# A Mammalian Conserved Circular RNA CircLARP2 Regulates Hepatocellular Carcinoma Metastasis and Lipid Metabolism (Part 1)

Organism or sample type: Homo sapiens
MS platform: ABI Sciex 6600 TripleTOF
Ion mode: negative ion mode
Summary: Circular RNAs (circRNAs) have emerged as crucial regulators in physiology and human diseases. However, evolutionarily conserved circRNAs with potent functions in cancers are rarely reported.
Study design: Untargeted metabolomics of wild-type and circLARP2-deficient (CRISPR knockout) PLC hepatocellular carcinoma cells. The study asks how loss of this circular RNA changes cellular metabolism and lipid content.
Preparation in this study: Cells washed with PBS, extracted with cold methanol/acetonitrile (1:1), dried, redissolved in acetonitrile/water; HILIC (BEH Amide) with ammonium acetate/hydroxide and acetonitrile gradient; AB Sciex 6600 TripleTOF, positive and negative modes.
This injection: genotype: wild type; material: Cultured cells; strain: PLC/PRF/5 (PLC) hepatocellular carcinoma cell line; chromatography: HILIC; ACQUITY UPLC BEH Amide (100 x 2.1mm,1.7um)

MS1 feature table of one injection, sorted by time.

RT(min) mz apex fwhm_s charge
0.55 305.0831 1.7e5 4 -
0.77 209.8339 1.1e6 4 -
0.77 329.0313 5.3e5 6 -
0.77 231.9320 3.6e5 4 -
0.77 265.8519 3.4e5 3 -
0.77 215.8687 3.1e5 4 -
0.77 267.8487 2.2e5 4 -
0.77 217.8658 2.2e5 4 -
0.77 402.0826 1.3e5 4 -
0.77 419.0901 9.3e4 5 -
0.79 211.0015 9.7e5 4 -
0.79 311.0207 1.2e5 3 -
0.80 222.0774 1.1e6 4 -
0.80 304.0641 1.1e6 3 -
0.80 324.7636 9.9e5 3 -
0.80 267.0743 9.3e5 5 -
0.80 252.0883 5.6e5 3 -
0.82 208.8454 1.2e6 3 -
0.82 218.1036 1.0e6 5 -
0.82 212.8395 8.3e5 3 -
0.82 243.0628 4.4e5 6 -
0.82 375.0322 2.4e5 4 -
0.82 277.0532 1.4e5 4 -
0.82 282.0856 1.3e5 5 -
0.83 295.0654 1.1e6 4 -
0.83 240.9294 9.7e5 5 -
0.83 261.0420 7.9e5 4 -
0.83 240.0228 7.3e5 4 -
0.83 227.0776 6.2e5 5 -
0.85 308.9171 1.1e6 4 -
0.85 322.8942 9.8e5 4 -
0.85 520.9120 9.7e5 4 -
0.85 458.8696 8.8e5 3 -
0.85 202.0486 8.6e5 4 -
0.85 526.8571 8.3e5 3 -
0.85 316.0425 7.4e5 4 -
0.85 594.8449 7.2e5 3 -
0.85 254.9063 7.1e5 4 -
0.85 390.8821 6.8e5 3 -
0.85 282.0604 6.3e5 4 -
0.85 216.0315 5.6e5 4 -
0.85 401.0798 5.4e5 9 -
0.85 384.0302 5.3e5 4 -
0.85 333.0928 5.1e5 6 -
0.85 646.8583 4.5e5 3 -
0.85 339.0587 4.5e5 4 -
0.85 342.0891 4.4e5 4 -
0.85 324.8912 4.1e5 3 -
0.85 662.8330 4.0e5 4 -
0.85 444.8926 3.7e5 3 -
0.85 270.0369 3.4e5 4 -
0.85 452.0183 3.1e5 4 -
0.85 460.8671 3.1e5 3 -
0.85 586.8128 2.9e5 4 -
0.85 338.8682 2.7e5 5 -
0.85 418.9339 2.6e5 3 -
0.85 392.8791 2.4e5 5 -
0.85 720.7868 2.3e5 7 -
0.85 518.8255 2.1e5 3 -
0.85 256.9036 2.1e5 3 -
0.85 289.1026 2.1e5 6 -
0.85 214.0489 2.0e5 6 -
0.85 406.0125 1.7e5 4 -
0.85 242.0806 1.7e5 7 -
0.85 600.7891 1.6e5 6 -
0.85 302.1019 1.6e5 7 -
0.85 694.7841 1.4e5 6 -
0.87 536.8861 1.1e6 4 -
0.87 224.9996 7.4e5 5 -
0.87 292.9877 7.2e5 5 -
0.87 360.9754 7.1e5 5 -
0.87 588.8997 6.3e5 4 -
0.87 356.1229 5.2e5 5 -
0.87 269.0888 4.6e5 5 -
0.87 444.9372 4.5e5 5 -
0.87 232.0596 4.2e5 4 -
0.87 264.0287 3.8e5 6 -
0.87 740.8495 3.6e5 3 -
0.87 245.0938 3.2e5 6 -
0.87 287.1411 3.0e5 5 -
0.87 610.8189 2.9e5 4 -
0.87 564.9383 2.4e5 4 -
0.87 287.0450 2.4e5 4 -
0.87 322.0145 2.3e5 5 -
0.87 400.0038 2.2e5 4 -
0.87 332.0168 2.2e5 4 -
0.87 292.0813 2.0e5 4 -
0.87 236.0793 1.9e5 9 -
0.87 808.8362 1.8e5 4 -
0.87 390.0021 1.7e5 5 -
0.87 612.8165 1.5e5 4 -
0.87 418.0124 1.3e5 4 -
0.87 544.8290 1.3e5 4 -
0.87 960.7876 1.3e5 4 -
0.87 434.9078 1.2e5 4 -
0.87 402.9096 1.0e5 4 -
0.89 266.0843 9.8e5 4 -
0.89 552.8605 6.3e5 5 -
0.89 365.1191 6.2e5 5 -
0.89 484.8728 6.2e5 5 -
0.89 416.8848 6.1e5 6 -
0.89 348.8973 6.0e5 7 -
0.89 201.0383 5.3e5 11 -
0.89 620.8480 5.3e5 5 -
0.89 202.1086 5.1e5 5 -
0.89 204.0667 4.8e5 6 -
0.89 376.9494 4.6e5 5 -
0.89 280.9094 4.2e5 7 -
0.89 688.8355 3.6e5 5 -
0.89 265.0887 3.4e5 4 -
0.89 512.9248 3.2e5 5 -
0.89 580.9121 3.1e5 5 -
0.89 335.1119 3.1e5 4 -
0.89 704.8113 3.0e5 6 -
0.89 824.8109 2.9e5 3 -
0.89 308.9617 2.8e5 7 -
0.89 756.8229 2.6e5 5 -
0.89 732.8626 2.5e5 4 -
0.89 258.0992 2.4e5 5 -
0.89 648.9002 2.2e5 5 -
0.89 840.7854 1.9e5 5 -
0.89 800.8498 1.9e5 3 -
0.89 230.0652 1.7e5 12 -
0.89 868.8374 1.1e5 4 -
0.89 242.1017 1.1e5 6 -
0.90 445.0768 7.3e5 5 1
0.90 568.8344 3.7e5 6 -
0.90 636.8223 3.0e5 5 -
0.90 664.8740 2.7e5 4 -
0.90 528.8988 2.2e5 6 -
0.90 772.7985 2.2e5 5 -
0.90 596.8866 2.1e5 6 -
0.90 271.0778 2.1e5 6 -
0.90 612.8606 1.7e5 5 -
0.90 460.9117 1.6e5 6 -
0.90 856.7594 1.3e5 4 -
0.90 816.8240 1.3e5 4 -
0.90 908.7731 1.3e5 3 -
0.90 405.9759 1.1e5 6 -
0.90 900.7856 1.0e5 4 -
0.90 924.7472 9.4e4 3 -
0.92 500.8467 3.3e5 6 -
0.92 392.9237 1.8e5 7 -
0.92 652.7962 1.7e5 5 -
0.92 680.8490 1.5e5 6 -
0.92 764.8103 1.3e5 5 -
0.92 476.8855 1.2e5 6 -
0.94 249.0236 4.8e5 7 1
0.94 242.1769 2.9e5 6 -
0.94 432.8586 2.3e5 7 -
0.94 364.8709 1.7e5 7 -
0.94 544.8734 1.6e5 6 -
0.94 628.8364 1.2e5 7 -
0.94 232.0985 1.0e5 5 -
0.96 253.0880 1.8e5 7 -
0.96 225.0564 1.6e5 6 -
0.96 299.1002 1.2e5 6 -
0.96 558.8055 1.1e5 7 -
0.98 232.0445 2.7e5 7 -
0.99 263.8787 2.3e5 6 -
0.99 265.8763 1.8e5 6 -
1.01 374.2467 9.6e5 7 1
1.01 420.2524 4.0e5 7 1
1.01 464.2789 1.6e5 6 -
1.01 270.0785 1.6e5 6 -
1.01 237.0929 1.5e5 6 -
1.03 225.0927 1.7e5 6 -
1.03 343.1356 1.3e5 7 1
1.03 298.0735 1.1e5 7 1
1.03 488.2404 1.1e5 7 1
1.06 236.0792 8.8e5 6 1
1.06 304.0485 3.8e5 7 1
1.08 223.0289 1.7e5 6 -
1.08 239.0607 1.0e5 6 -
1.10 265.1491 1.2e6 9 1
1.10 218.9827 3.6e5 94 -
1.10 297.1543 1.7e5 9 1
1.10 239.0724 1.1e5 7 -
1.12 293.1772 9.4e5 6 1
1.12 301.1604 7.9e5 7 1
1.12 239.1296 7.1e5 5 1
1.12 236.1061 4.9e5 6 1
1.12 221.1554 3.0e5 6 1
1.12 220.1474 2.8e5 6 -
1.12 267.1726 2.4e5 7 1
1.12 361.1651 1.7e5 6 1
1.12 208.9539 1.0e5 21 -
1.12 497.3510 9.9e4 7 1
1.13 369.1483 1.8e5 7 1
1.13 390.2416 1.2e5 7 -
1.13 312.1266 9.6e4 6 -
1.15 341.1473 1.8e5 5 1
1.19 666.0631 2.3e5 13 1
1.19 277.1855 1.1e5 10 -
1.21 311.1701 4.8e5 9 1
1.22 315.1763 1.5e5 6 -
1.24 619.2917 5.0e5 10 1
1.24 434.2389 1.8e5 10 1
1.24 568.2710 9.4e4 9 -
1.26 555.2752 1.8e5 9 1
1.28 410.2388 1.3e5 7 1
1.28 329.1562 1.1e5 7 -
1.31 277.1456 8.8e5 7 1
1.31 345.1334 2.8e5 5 1
1.31 586.3177 2.4e5 8 1
1.31 386.2387 1.3e5 9 1
1.31 224.8039 1.3e5 77 -
1.31 595.2915 1.1e5 9 1
1.31 398.2675 1.1e5 8 -
1.33 291.2011 1.2e5 14 -
1.35 325.1857 6.7e5 9 1
1.35 293.1805 5.1e5 7 1
1.35 498.2649 4.6e5 9 1
1.35 526.2598 2.3e5 6 1
1.35 536.3018 1.1e5 6 -
1.35 354.9586 9.3e4 30 -
1.37 427.2870 2.0e5 6 1
1.37 462.8815 1.1e5 55 -
1.39 227.2022 1.5e5 7 -
1.39 642.3298 9.6e4 11 1
1.40 540.2963 1.3e5 7 1
1.42 512.3012 8.5e5 7 1
1.42 452.2802 3.3e5 7 1
1.42 248.1663 1.6e5 7 -
1.42 396.1441 1.1e5 7 -
1.44 552.3112 8.2e5 8 1
1.44 640.3282 4.5e5 8 1
1.44 378.2877 1.2e5 6 -
1.44 609.4032 1.1e5 8 -
1.44 367.2170 1.0e5 10 -
1.44 412.1393 9.8e4 7 -
1.46 680.3209 3.2e5 8 1
1.46 294.8862 1.7e5 46 -
1.46 748.3078 1.5e5 8 -
1.46 305.2167 1.5e5 14 -
1.46 602.3041 9.4e4 5 -
1.47 592.2679 9.0e5 9 1
1.47 621.3066 5.6e5 10 1
1.47 566.3120 4.3e5 9 1
1.47 654.2380 2.2e5 8 1
1.47 682.2342 1.7e5 6 1
1.47 790.2128 1.2e5 6 -
1.47 750.2211 1.1e5 8 -
1.47 506.2907 1.1e5 11 -
1.47 1017.5983 1.1e5 4 -
1.47 424.2483 9.7e4 6 -
1.49 606.3048 4.7e5 9 1
1.49 571.2908 3.3e5 8 1
1.49 362.2386 3.2e5 6 1
1.49 253.2181 2.8e5 10 1
1.49 674.2926 2.8e5 8 1
1.49 327.2343 2.2e5 9 -
1.49 742.2836 1.8e5 10 -
1.49 582.2389 1.8e5 8 -
1.49 728.2428 1.6e5 9 1
1.49 722.2258 1.6e5 9 -
1.49 668.2755 1.4e5 8 -
1.49 736.2632 1.2e5 9 -
1.49 436.8793 1.1e5 44 -
1.49 381.3137 1.0e5 6 -
1.49 556.3063 9.7e4 9 -
1.51 528.3100 5.2e5 8 1
1.51 616.3279 4.4e5 8 1
1.51 620.2625 4.2e5 8 1
1.51 660.2554 3.5e5 9 1
1.51 656.3206 2.0e5 9 -
1.51 518.2519 2.0e5 11 -
1.51 221.1551 1.9e5 5 -
1.51 688.2515 1.4e5 9 -
1.51 337.2067 9.1e4 9 -
1.53 339.2012 7.8e5 10 1
1.53 478.2599 4.7e5 8 1
1.53 529.2218 1.2e5 9 -
1.53 226.8017 9.5e4 54 -
1.55 665.2943 1.5e5 9 -
1.55 539.2505 1.3e5 8 -
1.55 483.2748 1.3e5 9 -
1.56 614.3485 1.0e6 10 1
1.56 568.2681 4.5e5 10 1
1.56 596.2626 2.9e5 6 1
1.56 642.3436 1.5e5 8 -
1.56 592.3275 1.5e5 10 -
1.56 698.2263 1.0e5 7 -
1.58 636.2557 2.1e5 9 -
1.58 303.2340 1.4e5 12 -
1.58 466.2956 1.3e5 9 -
1.58 664.2502 1.2e5 5 -
1.58 586.2371 1.1e5 12 -
1.58 700.3084 1.0e5 11 -
1.58 319.2321 9.8e4 7 -
1.58 558.2390 9.7e4 8 -
1.60 504.3115 5.1e5 10 1
1.60 522.2858 3.3e5 11 1
1.60 554.3277 2.0e5 9 1
1.60 632.3208 1.8e5 7 1
1.60 630.2381 1.3e5 7 -
1.60 704.2440 1.1e5 6 -
1.60 682.3359 9.7e4 10 -
1.60 343.2074 9.5e4 6 -
1.60 381.2331 9.4e4 9 -
1.62 526.2958 9.5e5 9 1
1.62 554.2909 5.2e5 9 1
1.62 526.3173 3.6e5 8 1
1.62 250.1456 2.6e5 6 -
1.62 594.2833 1.2e5 11 -
1.62 622.2791 9.1e4 8 -
1.64 509.2904 8.3e5 9 1
1.64 408.2534 1.8e5 8 -
1.64 544.2680 1.4e5 11 -
1.64 577.2784 1.0e5 8 -
1.65 476.2803 5.4e5 10 1
1.65 504.2761 1.5e5 9 -
1.67 284.2243 2.0e5 7 -
1.69 552.3329 7.4e5 10 1
1.69 492.3115 2.4e5 7 1
1.69 623.3227 2.3e5 14 1
1.71 249.1504 3.3e5 7 1
1.71 510.3221 2.4e5 10 1
1.71 530.3266 1.4e5 16 1
1.71 644.8536 9.5e4 18 -
1.71 620.3208 9.1e4 7 -
1.73 450.3009 9.8e4 9 -
1.74 590.3487 5.8e5 14 1
1.74 424.9125 9.8e4 23 -
1.74 430.8623 9.6e4 42 -
1.74 550.8662 9.3e4 18 -
1.76 473.2846 6.8e5 10 1
1.76 321.2117 1.8e5 7 1
1.76 482.8791 1.1e5 28 -
1.78 464.2801 2.4e5 10 1
1.78 582.8827 1.0e5 25 -
1.78 808.4585 1.0e5 8 -
1.78 488.8961 9.2e4 26 -
1.80 529.2217 2.9e5 9 1
1.81 493.2449 2.0e5 9 -
1.81 519.2539 1.3e5 19 -
1.83 539.2506 5.6e5 9 1
1.83 503.2994 1.4e5 13 -
1.83 337.1441 1.3e5 6 -
1.83 570.2829 9.8e4 15 -
1.85 347.1729 1.1e6 6 1
1.85 255.2337 8.7e5 9 1
1.85 417.1364 4.6e5 7 1
1.85 301.1669 4.6e5 7 -
1.85 391.1372 2.2e5 6 -
1.85 422.2691 1.8e5 11 -
1.85 446.0901 1.5e5 6 -
1.85 508.3061 1.4e5 6 -
1.85 656.2519 1.3e5 5 -
1.85 580.3081 1.2e5 10 -
1.85 734.2658 1.2e5 9 -
1.85 666.2780 1.1e5 13 -
1.87 529.2825 6.7e5 13 1
1.87 568.3275 6.2e5 9 1
1.87 670.2912 3.9e5 8 1
1.87 806.2662 2.6e5 10 1
1.87 444.3344 2.6e5 10 -
1.87 329.0317 1.3e5 144 -
1.87 436.0609 1.3e5 7 -
1.87 880.2704 1.1e5 7 -
1.87 552.3113 1.1e5 9 -
1.87 449.2690 1.0e5 9 -
1.87 512.3224 9.9e4 7 -
1.87 293.1772 9.6e4 7 -
1.88 676.3081 6.8e5 8 1
1.88 738.2792 3.5e5 8 1
1.88 744.2961 3.0e5 10 1
1.88 530.3045 2.2e5 5 -
1.88 812.2829 2.0e5 6 -
1.88 1035.6658 1.9e5 5 1
1.88 874.2534 1.9e5 7 -
1.88 598.2914 1.8e5 5 -
1.88 616.3640 1.7e5 12 -
1.90 416.2818 3.3e5 7 1
1.90 557.3226 1.8e5 8 -
1.90 1129.6691 1.6e5 8 -
1.90 654.3131 9.7e4 9 -
1.92 1061.6822 2.6e5 10 1
1.92 383.3291 2.3e5 8 -
1.94 480.2763 5.1e5 8 1
1.94 534.3220 2.8e5 8 -
1.94 662.3314 1.5e5 7 -
1.94 973.6302 1.2e5 5 -
1.94 582.2384 1.1e5 8 -
1.94 906.2857 9.5e4 10 -
1.96 696.3068 5.8e5 9 1
1.96 770.3116 5.0e5 9 -
1.96 832.2819 4.3e5 10 -
1.96 502.2958 4.2e5 17 -
1.96 583.3387 1.9e5 9 -
1.96 231.9322 1.8e5 40 -
1.96 470.3503 1.7e5 10 -
1.96 528.3112 1.7e5 13 -
1.96 395.2485 1.1e5 10 -
1.97 702.3240 9.6e5 11 1
1.97 281.2495 9.4e5 12 1
1.97 1087.6983 3.9e5 8 1
1.97 1155.6852 3.0e5 7 1
1.97 900.2695 2.1e5 11 1
1.97 838.2998 2.0e5 11 -
